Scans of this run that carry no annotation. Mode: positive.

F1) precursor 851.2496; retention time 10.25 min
# Peak m/z;rel. int.
73.0469;5
149.0454;5
167.0553;6
223.0641;24
224.0670;5
225.0456;7
267.0010;7
281.0521;15
285.0119;15
286.0076;4
297.0828;8
299.0619;32
300.0637;9
301.0608;4
341.0193;16
342.0204;5
343.0145;4
355.0706;100
356.0713;37
357.0690;21
358.0683;5
359.0297;27
360.0312;10
361.0280;7
371.1023;39
372.1029;14
373.0978;9
415.0381;6
429.0894;23
430.0912;14
431.0872;6
445.1206;12

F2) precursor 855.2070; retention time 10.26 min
# Peak m/z;rel. int.
73.0461;5
167.0580;3
207.0300;3
223.0642;10
224.0640;4
225.0454;6
266.9986;3
281.0504;7
282.0551;3
283.0473;3
285.0089;7
286.0137;5
287.0095;4
299.0622;14
300.0647;5
301.0613;6
341.0186;5
342.0218;4
343.0166;4
355.0700;33
356.0706;24
357.0682;23
358.0707;6
359.0282;11
360.0289;8
361.0261;6
371.1020;8
372.1035;6
373.1001;9
429.0907;5
430.0920;5
431.0898;9
432.0900;3
685.5328;6
686.5381;4
855.2062;100

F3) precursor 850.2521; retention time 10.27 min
# Peak m/z;rel. int.
73.0466;5
149.0474;9
167.0556;6
223.0642;23
224.0629;5
225.0441;11
266.9998;9
281.0513;10
282.0529;5
285.0097;14
297.0821;8
299.0650;30
300.0638;6
341.0196;17
342.0204;4
355.0712;100
356.0708;35
357.0690;22
359.0317;31
360.0334;8
361.0285;5
371.1009;32
372.1004;9
373.0945;11
415.0408;6
429.0902;25
430.0902;12
431.0891;7
445.1207;11
446.1200;5

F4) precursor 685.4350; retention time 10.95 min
# Peak m/z;rel. int.
685.4351;100
685.5712;1

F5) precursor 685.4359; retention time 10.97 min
# Peak m/z;rel. int.
685.4351;100

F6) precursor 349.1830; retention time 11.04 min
# Peak m/z;rel. int.
179.0667;6
184.8907;6
293.1338;5
347.1768;7
349.1843;100

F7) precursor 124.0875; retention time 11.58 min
# Peak m/z;rel. int.
80.9478;9
90.9764;23
103.9558;23
105.9543;10
121.9664;100
124.0870;65

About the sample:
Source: Homo sapiens
Instrument: maXis
Run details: time: time point 8; extract: methanol; method: Vials; treatment: before tooth brushing; material: saliva
Title: SEED - Saliva Metabolomics
